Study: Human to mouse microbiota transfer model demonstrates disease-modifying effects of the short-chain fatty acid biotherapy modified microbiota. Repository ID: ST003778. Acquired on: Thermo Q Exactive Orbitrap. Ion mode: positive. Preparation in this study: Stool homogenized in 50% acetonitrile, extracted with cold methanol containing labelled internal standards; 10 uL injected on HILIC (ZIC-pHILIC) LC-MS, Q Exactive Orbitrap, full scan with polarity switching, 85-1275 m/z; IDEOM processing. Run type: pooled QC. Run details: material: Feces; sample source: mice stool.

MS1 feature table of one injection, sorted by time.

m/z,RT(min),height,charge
98.071,1.66,1.3e6,-
141.114,2.74,1.2e6,-
140.082,2.95,1.5e6,-
884.544,3.03,1.7e6,-
740.516,3.09,1.4e6,1
592.495,3.10,2.9e6,-
568.496,3.10,1.8e6,-
594.511,3.12,2.9e6,-
554.479,3.12,1.5e6,-
593.498,3.15,1.2e6,-
610.505,3.18,1.8e6,-
577.482,3.18,1.8e6,-
641.513,3.18,1.3e6,-
610.185,3.18,1.2e6,1
663.454,3.20,3.7e6,1
536.167,3.20,2.7e6,1
596.531,3.20,2.1e6,1
595.493,3.20,2.0e6,-
658.540,3.20,1.8e6,1
473.400,3.20,1.7e6,-
575.468,3.20,1.2e6,1
591.437,3.20,1.1e6,-
652.553,3.20,1.1e6,-
612.520,3.21,2.6e6,1
436.322,3.21,1.3e6,1
796.597,3.21,1.2e6,1
568.427,3.21,1.0e6,1
551.425,3.21,1.0e6,-
793.593,3.23,1.2e6,-
611.495,3.23,1.1e6,-
632.526,3.24,2.8e6,1
570.481,3.24,2.1e6,-
759.573,3.24,1.9e6,-
739.500,3.24,1.4e6,-
650.537,3.24,1.4e6,-
425.378,3.24,1.2e6,-
586.508,3.24,1.1e6,-
766.575,3.27,1.2e6,-
878.568,3.27,1.1e6,1
430.377,3.29,3.5e6,1
792.592,3.29,2.2e6,-
593.278,3.29,1.8e6,-
480.406,3.29,1.8e6,-
602.500,3.29,1.7e6,1
626.500,3.29,1.5e6,1
610.544,3.29,1.2e6,-
463.379,3.30,4.4e6,1
758.570,3.30,2.9e6,-
464.411,3.30,1.7e6,-
445.368,3.32,5.4e6,-
413.379,3.32,4.4e6,1
782.570,3.32,3.4e6,-
385.348,3.32,2.3e6,-
808.583,3.32,1.5e6,-
427.358,3.33,4.7e6,-
466.390,3.33,4.5e6,-
411.363,3.33,3.4e6,1
760.584,3.33,2.7e6,1
806.570,3.33,2.7e6,1
497.324,3.33,2.5e6,-
165.091,3.33,2.2e6,-
443.353,3.33,2.1e6,1
447.348,3.33,1.6e6,-
628.516,3.33,1.5e6,-
780.551,3.33,1.4e6,-
450.395,3.33,1.3e6,-
449.364,3.33,1.2e6,-
357.301,3.35,4.6e6,-
422.328,3.35,3.7e6,-
362.270,3.35,3.6e6,-
338.278,3.35,2.7e6,-
479.374,3.35,2.6e6,-
339.290,3.35,2.3e6,1
346.277,3.35,2.0e6,-
399.363,3.35,1.6e6,-
409.331,3.35,1.3e6,-
786.600,3.35,1.3e6,1
431.353,3.36,2.4e6,1
459.348,3.36,2.2e6,-
783.574,3.36,1.8e6,-
338.342,3.36,1.7e6,-
447.383,3.36,1.4e6,-
460.346,3.36,1.4e6,-
349.274,3.36,1.3e6,-
784.585,3.38,2.5e6,-
415.358,3.38,2.4e6,-
446.372,3.38,2.0e6,-
151.076,3.38,1.5e6,-
383.332,3.38,1.4e6,-
958.648,3.38,1.3e6,-
364.285,3.38,1.2e6,-
736.590,3.39,4.9e6,1
403.285,3.39,4.4e6,1
461.364,3.39,2.3e6,-
528.331,3.39,1.3e6,-
328.234,3.39,1.2e6,-
469.293,3.41,4.0e6,-
428.361,3.41,1.5e6,-
419.353,3.41,1.2e6,-
435.348,3.41,1.1e6,-
433.287,3.41,1.1e6,-
419.244,3.41,1.1e6,-
344.280,3.41,1.0e6,-
537.287,3.42,4.0e6,-
467.277,3.42,2.7e6,-
329.249,3.42,2.4e6,-
849.475,3.42,2.0e6,-
467.393,3.42,1.3e6,-
559.388,3.42,1.3e6,-
480.375,3.42,1.2e6,-
413.342,3.42,1.2e6,-
472.277,3.42,1.1e6,-
394.294,3.44,4.5e6,-
396.311,3.44,3.8e6,1
511.303,3.44,3.5e6,1
379.285,3.44,2.1e6,-
327.233,3.45,5.6e6,-
304.249,3.45,5.2e6,-
377.267,3.45,4.6e6,-
245.227,3.45,3.3e6,-
455.278,3.45,3.1e6,-
317.288,3.45,2.7e6,-
733.575,3.45,2.1e6,-
452.373,3.45,1.7e6,1
345.243,3.45,1.6e6,-
411.195,3.45,1.4e6,-
509.290,3.45,1.3e6,-
470.297,3.45,1.2e6,-
313.274,3.45,1.2e6,-
417.337,3.45,1.2e6,-
380.153,3.45,1.1e6,-
493.294,3.47,2.6e6,-
485.288,3.47,2.5e6,-
573.403,3.47,2.4e6,1
441.338,3.47,1.7e6,-
335.258,3.47,1.6e6,-
301.217,3.47,1.5e6,-
664.497,3.47,1.4e6,-
441.302,3.47,1.4e6,-
436.307,3.47,1.2e6,-
259.206,3.47,1.1e6,-
418.297,3.47,1.1e6,-
312.254,3.48,4.9e6,-
219.175,3.48,3.5e6,1
271.227,3.48,2.4e6,-
471.273,3.48,2.3e6,-
265.253,3.48,2.0e6,-
401.342,3.48,1.9e6,-
282.252,3.48,1.8e6,-
380.281,3.48,1.5e6,-
380.190,3.48,1.5e6,-
732.558,3.48,1.4e6,-
476.340,3.48,1.2e6,-
358.302,3.48,1.2e6,-
477.358,3.48,1.1e6,-
392.282,3.48,1.1e6,-
579.319,3.48,1.1e6,-
231.138,3.50,2.5e6,-
375.253,3.50,1.3e6,-
398.327,3.50,1.2e6,-
311.238,3.50,1.1e6,-
401.269,3.51,2.0e6,-
389.309,3.51,1.5e6,-
301.274,3.51,1.5e6,-
395.298,3.51,1.2e6,-
394.169,3.53,2.6e6,-
423.328,3.53,2.2e6,-
352.256,3.53,2.1e6,-
303.231,3.53,1.7e6,-
313.256,3.53,1.3e6,-
483.272,3.53,1.1e6,-
371.279,3.54,2.5e6,-
378.266,3.54,2.3e6,-
475.342,3.54,1.3e6,-
311.222,3.56,4.0e6,1
946.529,3.56,2.9e6,1
369.264,3.56,2.9e6,-
326.306,3.56,2.7e6,-
386.291,3.56,2.1e6,1
343.227,3.56,1.8e6,-
462.362,3.56,1.6e6,-
538.290,3.56,1.4e6,-
441.263,3.56,1.3e6,-
790.993,3.56,1.2e6,-
425.342,3.56,1.2e6,-
347.260,3.56,1.1e6,-
567.320,3.56,1.1e6,-
513.319,3.56,1.1e6,-
325.217,3.56,1.1e6,-
695.308,3.57,4.1e6,1
398.200,3.57,4.1e6,-
569.339,3.57,4.0e6,-
415.212,3.57,3.4e6,-
328.322,3.57,1.8e6,-
525.309,3.57,1.6e6,-
546.339,3.57,1.4e6,-
279.159,3.57,1.3e6,-
597.329,3.59,5.4e6,1
388.306,3.59,4.7e6,-
378.174,3.59,3.5e6,1
